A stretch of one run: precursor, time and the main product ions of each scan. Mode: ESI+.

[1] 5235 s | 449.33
141.123 96
142.144 77
143.158 13
148.972 7
289.265 32
290.175 100
291.260 70
307.073 6
308.247 33
309.258 44
431.238 17
432.154 9
433.159 6

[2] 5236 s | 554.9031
297.359 4
469.471 11
470.379 20
494.669 4
536.720 23
537.865 100

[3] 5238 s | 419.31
113.106 17
149.057 24
261.167 34
275.116 100
279.139 9
288.695 7
289.357 15
293.187 29
307.329 7
335.191 6
360.953 11
363.296 6
401.390 40
402.418 13

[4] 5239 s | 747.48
301.172 19
469.344 100
606.573 11
687.620 6
730.649 4

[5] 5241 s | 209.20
139.103 8
149.022 100
167.028 47
182.191 8
191.008 81

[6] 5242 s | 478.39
167.993 8
263.901 4
304.904 16
322.913 23
360.838 28
418.856 6
419.851 100

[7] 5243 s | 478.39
168.009 15
343.145 22
349.218 12
396.170 14
418.774 35
419.934 34
420.897 27
421.889 21
435.275 24
436.390 13
437.055 14
446.283 18
460.274 100
461.359 81

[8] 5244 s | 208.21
100.111 100

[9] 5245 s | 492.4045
270.202 100
326.739 21
406.060 19
407.401 42
432.755 37
433.523 49
434.461 29
435.522 35
437.162 32
447.353 99
474.344 67
475.438 58
476.502 43
484.486 32

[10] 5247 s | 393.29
113.137 14
148.973 67
150.167 78
151.025 44
155.088 9
168.030 24
262.062 13
263.188 11
279.174 20
280.113 51
281.085 100
357.946 8
375.292 46
376.180 61

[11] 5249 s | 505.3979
151.019 27
432.183 29
444.746 24
445.442 62
447.293 62
448.440 29
449.945 42
459.910 22
462.374 29
474.875 22
487.420 85
488.306 100
489.215 52
497.212 85

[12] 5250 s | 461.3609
83.049 10
85.092 43
99.094 48
113.055 12
141.114 88
148.975 12
155.109 61
289.153 100
303.165 82
307.151 35
321.184 40
403.212 6
443.448 6

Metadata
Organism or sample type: Homo sapiens
Mass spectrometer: LTQ Orbitrap Velos
Study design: Primary human microvascular endothelial cells were infected with icMERS-CoV or mock-treated, and lipids were profiled over a 0 to 48 h time course. The design compares infected cells with time-matched mock controls to capture the host lipidome response.
Extract: MPLEx chloroform phase (lipids)
Method: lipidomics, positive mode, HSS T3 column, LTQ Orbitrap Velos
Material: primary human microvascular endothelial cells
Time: 24 h
Treatment: mock infection
Study: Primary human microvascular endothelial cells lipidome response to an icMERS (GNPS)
